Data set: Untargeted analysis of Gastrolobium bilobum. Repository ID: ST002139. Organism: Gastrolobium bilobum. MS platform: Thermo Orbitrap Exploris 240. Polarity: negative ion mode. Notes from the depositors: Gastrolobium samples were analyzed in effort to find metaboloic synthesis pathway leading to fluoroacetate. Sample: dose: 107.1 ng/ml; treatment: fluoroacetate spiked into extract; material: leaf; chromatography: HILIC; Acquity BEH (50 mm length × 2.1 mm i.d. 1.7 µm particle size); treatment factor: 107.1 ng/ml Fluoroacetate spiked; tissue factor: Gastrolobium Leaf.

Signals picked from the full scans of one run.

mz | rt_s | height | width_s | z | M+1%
275.8797 | 98 | 1.1e5 | 3 | - | -
317.8301 | 98 | 5.4e5 | 1 | - | -
232.8537 | 98 | 2.3e5 | 1 | - | -
319.8265 | 98 | 1.8e5 | 1 | - | -
192.9001 | 98 | 1.7e5 | 1 | - | -
182.8713 | 99 | 4.7e5 | 2 | - | -
184.8685 | 99 | 2.7e5 | 1 | - | -
75.0087 | 99 | 2.1e5 | 3 | - | -
239.0773 | 99 | 1.4e5 | 1 | - | -
183.8345 | 99 | 5.0e5 | 1 | - | -
411.6529 | 99 | 4.6e5 | 1 | - | -
91.0071 | 99 | 4.4e5 | 2 | - | -
211.8309 | 99 | 3.0e5 | 1 | - | -
438.6638 | 99 | 2.5e5 | 1 | - | -
163.8469 | 99 | 5.9e5 | 1 | - | -
221.9029 | 99 | 5.1e5 | 1 | - | -
125.8733 | 99 | 3.7e5 | 1 | - | -
177.8452 | 99 | 3.0e5 | 1 | - | -
94.9251 | 99 | 4.5e5 | 2 | - | -
119.9075 | 99 | 2.4e5 | 1 | - | -
93.0206 | 99 | 1.6e5 | 2 | - | -
198.0770 | 99 | 4.6e5 | 1 | - | -
191.0197 | 99 | 2.7e5 | 2 | - | -
163.8397 | 99 | 5.5e5 | 2 | - | -
227.0543 | 99 | 4.3e5 | 1 | - | -
70.9461 | 99 | 2.6e5 | 2 | - | -
213.8718 | 99 | 1.7e5 | 1 | - | -
134.8946 | 100 | 5.4e5 | 2 | - | -
220.8457 | 100 | 3.4e5 | 1 | - | -
223.8394 | 100 | 3.0e5 | 2 | - | -
170.8481 | 100 | 3.4e5 | 1 | - | -
287.8108 | 100 | 3.3e5 | 1 | - | -
156.8658 | 100 | 4.5e5 | 1 | - | -
220.8537 | 100 | 3.8e5 | 1 | - | -
151.8742 | 100 | 3.2e5 | 1 | - | -
177.8368 | 100 | 3.0e5 | 1 | - | -
162.8354 | 100 | 3.2e5 | 2 | - | -
178.8337 | 100 | 2.8e5 | 1 | - | -
163.8974 | 100 | 4.5e5 | 2 | - | -
218.9652 | 100 | 2.8e5 | 3 | - | -
100.9336 | 100 | 4.9e5 | 1 | - | -
144.9235 | 100 | 4.0e5 | 2 | - | -
136.8630 | 100 | 3.8e5 | 1 | - | -
118.9308 | 101 | 3.6e5 | 0 | - | -
68.0015 | 101 | 1.0e5 | 1 | - | -
77.0044 | 101 | 4.9e4 | 4 | - | -
68.9957 | 101 | 4.3e4 | 1 | - | -
632.7275 | 101 | 1.4e5 | 2 | - | -
266.9499 | 101 | 5.8e4 | 2 | - | -
800.6499 | 101 | 6.1e4 | 1 | - | -
382.8417 | 101 | 3.2e5 | 2 | - | -
550.7646 | 101 | 1.4e5 | 2 | - | -
885.6111 | 101 | 6.3e4 | 1 | - | -
759.6690 | 102 | 7.8e4 | 1 | - | -
843.6297 | 102 | 7.4e4 | 1 | 1 | 71
801.6491 | 102 | 7.2e4 | 1 | 1 | 79
634.7262 | 102 | 7.2e4 | 2 | - | -
716.6893 | 102 | 6.8e4 | 2 | 1 | 72
552.7630 | 102 | 4.9e4 | 2 | - | -
467.1670 | 102 | 4.8e4 | 1 | - | -
464.8050 | 102 | 5.7e5 | 2 | 1 | 7
760.6688 | 102 | 6.2e4 | 1 | - | -
548.7663 | 102 | 3.5e5 | 2 | - | -
381.8471 | 102 | 7.8e4 | 1 | - | -
479.1405 | 103 | 1.5e5 | 1 | - | -
98.9068 | 103 | 1.2e5 | 1 | - | -
532.7925 | 103 | 8.3e4 | 1 | - | -
454.7761 | 103 | 7.8e4 | 1 | - | -
100.9049 | 103 | 6.5e4 | 1 | - | -
182.9983 | 103 | 5.2e4 | 2 | - | -
370.8150 | 103 | 1.0e5 | 1 | - | -
223.7984 | 103 | 8.2e4 | 1 | - | -
225.7959 | 103 | 6.0e4 | 1 | - | -
364.8698 | 103 | 1.8e5 | 2 | - | -
286.8534 | 103 | 1.3e5 | 1 | - | -
448.8311 | 103 | 1.3e5 | 1 | - | -
118.9308 | 103 | 1.2e5 | 3 | - | -
358.8512 | 103 | 1.1e5 | 4 | - | -
442.8125 | 103 | 8.4e4 | 1 | - | -
372.8123 | 103 | 7.1e4 | 1 | - | -
182.9777 | 103 | 6.1e4 | 2 | - | -
142.8967 | 103 | 4.4e4 | 3 | - | -
354.8412 | 103 | 7.8e4 | 1 | - | -
230.9985 | 103 | 5.6e4 | 7 | - | -
288.0835 | 103 | 5.5e4 | 1 | - | -
280.9084 | 103 | 2.6e5 | 4 | - | -
196.9469 | 103 | 1.3e5 | 4 | - | -
462.1650 | 103 | 1.6e5 | 1 | - | -
446.1909 | 103 | 1.3e5 | 1 | - | -
165.0225 | 103 | 7.8e4 | 2 | - | -
195.0511 | 103 | 6.8e4 | 2 | - | -
179.0561 | 103 | 5.0e4 | 1 | - | -
227.0540 | 103 | 4.4e4 | 1 | - | -
426.8387 | 103 | 1.1e5 | 4 | - | -
218.0304 | 103 | 8.7e4 | 2 | - | -
149.0456 | 103 | 5.9e4 | 2 | - | -
100.9336 | 104 | 4.7e5 | 2 | - | -
68.9957 | 104 | 1.4e5 | 1 | - | -
270.8796 | 104 | 8.2e4 | 4 | - | -
432.8573 | 104 | 6.3e4 | 4 | - | -
327.1300 | 104 | 4.9e4 | 1 | - | -
274.8900 | 104 | 8.0e4 | 4 | - | -
126.8810 | 104 | 4.7e4 | 1 | - | -
203.0224 | 104 | 2.9e5 | 1 | - | -
272.0177 | 104 | 9.1e4 | 1 | - | -
262.9761 | 104 | 4.7e4 | 4 | - | -
144.9234 | 104 | 4.4e5 | 6 | - | -
133.0506 | 104 | 2.4e5 | 3 | - | -
160.8420 | 104 | 1.6e5 | 2 | - | -
249.0953 | 104 | 1.1e5 | 1 | - | -
239.0666 | 104 | 1.1e5 | 1 | - | -
185.0221 | 104 | 8.9e4 | 1 | - | -
104.9538 | 104 | 7.8e4 | 6 | - | -
338.8671 | 104 | 6.3e4 | 3 | - | -
553.1563 | 104 | 6.1e4 | 1 | - | -
162.8391 | 104 | 1.6e5 | 2 | - | -
172.8679 | 104 | 1.1e5 | 4 | - | -
145.9236 | 104 | 7.4e4 | 3 | - | -
251.0204 | 104 | 5.5e4 | 1 | - | -
163.8974 | 104 | 4.5e4 | 2 | - | -
296.0736 | 104 | 2.6e5 | 1 | - | -
102.9568 | 104 | 1.9e5 | 5 | - | -
68.9957 | 104 | 1.7e5 | 1 | - | -
279.0834 | 104 | 1.6e5 | 2 | - | -
143.0463 | 104 | 8.4e4 | 1 | - | -
136.9098 | 104 | 6.1e4 | 6 | - | -
385.1354 | 104 | 5.4e4 | 1 | - | -
120.9279 | 104 | 4.3e4 | 2 | - | -
233.0779 | 104 | 5.1e5 | 2 | 1 | 11
411.1064 | 104 | 1.9e5 | 1 | - | -
243.0622 | 104 | 1.3e5 | 1 | - | -
347.0709 | 104 | 1.3e5 | 1 | - | -
346.9782 | 104 | 4.4e4 | 2 | - | -
197.0666 | 105 | 5.8e5 | 1 | - | -
421.1353 | 105 | 3.1e5 | 1 | 1 | 24
489.1225 | 105 | 8.1e4 | 1 | - | -
438.1252 | 105 | 6.2e4 | 1 | - | -
413.1036 | 105 | 6.1e4 | 1 | - | -
375.1298 | 105 | 5.5e4 | 1 | - | -
151.0612 | 105 | 3.4e5 | 1 | - | -
170.8708 | 105 | 1.6e5 | 3 | - | -
265.0540 | 105 | 1.4e5 | 1 | - | -
322.8932 | 105 | 5.6e4 | 1 | - | -
332.8486 | 105 | 4.4e4 | 5 | - | -
180.8996 | 105 | 2.0e5 | 6 | - | -
327.1085 | 105 | 5.8e4 | 1 | - | -
164.8361 | 105 | 5.2e4 | 2 | - | -
214.0569 | 105 | 4.7e4 | 1 | - | -
428.8376 | 105 | 4.4e4 | 3 | - | -
500.8452 | 105 | 4.6e4 | 2 | - | -
416.8834 | 105 | 8.8e4 | 4 | - | -
371.0983 | 105 | 7.7e4 | 1 | - | -
101.9338 | 105 | 5.4e4 | 6 | - | -
342.8774 | 106 | 2.0e5 | 6 | - | -
254.9057 | 106 | 7.0e4 | 5 | - | -
310.1144 | 106 | 6.8e4 | 1 | - | -
494.8262 | 106 | 6.1e4 | 3 | - | -
341.0876 | 106 | 5.7e4 | 1 | - | -
230.7663 | 106 | 5.2e4 | 1 | - | -
159.8694 | 106 | 4.4e4 | 5 | - | -
155.8741 | 106 | 2.3e5 | 7 | - | -
192.9288 | 106 | 6.9e4 | 6 | - | -
182.8967 | 106 | 6.3e4 | 7 | - | -
234.7615 | 106 | 5.5e4 | 6 | - | -
348.8958 | 106 | 1.7e5 | 4 | - | -
232.7640 | 106 | 8.2e4 | 2 | - | -
175.0248 | 106 | 5.2e4 | 1 | - | -
294.9823 | 106 | 4.6e4 | 5 | - | -
146.9234 | 106 | 4.4e4 | 5 | - | -
264.9344 | 106 | 3.1e5 | 5 | - | -
195.9058 | 106 | 6.6e4 | 3 | - | -
196.9943 | 106 | 6.3e4 | 8 | - | -
248.8871 | 106 | 6.2e4 | 7 | - | -
119.9470 | 106 | 5.5e4 | 3 | - | -
335.8911 | 107 | 7.3e4 | 10 | - | -
227.0551 | 107 | 6.4e4 | 2 | - | -
117.9287 | 107 | 5.9e4 | 4 | - | -
282.0845 | 107 | 2.5e5 | 1 | - | -
120.0316 | 107 | 1.9e5 | 2 | - | -
350.0718 | 107 | 8.4e4 | 1 | - | -
210.9834 | 107 | 7.4e4 | 3 | - | -
418.0593 | 107 | 4.8e4 | 1 | - | -
128.9596 | 107 | 4.3e5 | 2 | - | -
68.9957 | 107 | 2.0e5 | 3 | - | -
177.9031 | 107 | 5.8e4 | 5 | - | -
184.9843 | 107 | 4.5e4 | 8 | - | -
412.8644 | 107 | 4.3e4 | 3 | - | -
194.9058 | 107 | 3.0e5 | 6 | - | -
116.9285 | 107 | 2.6e5 | 11 | - | -
410.8647 | 107 | 1.7e5 | 5 | - | -
356.0988 | 107 | 1.4e5 | 1 | - | -
187.0976 | 107 | 9.7e4 | 3 | - | -
232.9246 | 107 | 8.4e4 | 7 | - | -
168.9810 | 107 | 4.7e4 | 7 | - | -
146.9660 | 107 | 3.1e5 | 4 | - | -
184.9159 | 107 | 4.5e4 | 5 | - | -
197.9632 | 108 | 1.8e5 | 3 | - | -
189.0349 | 108 | 1.3e5 | 1 | - | -
381.0958 | 108 | 6.1e4 | 1 | - | -
400.8361 | 108 | 5.5e4 | 6 | - | -
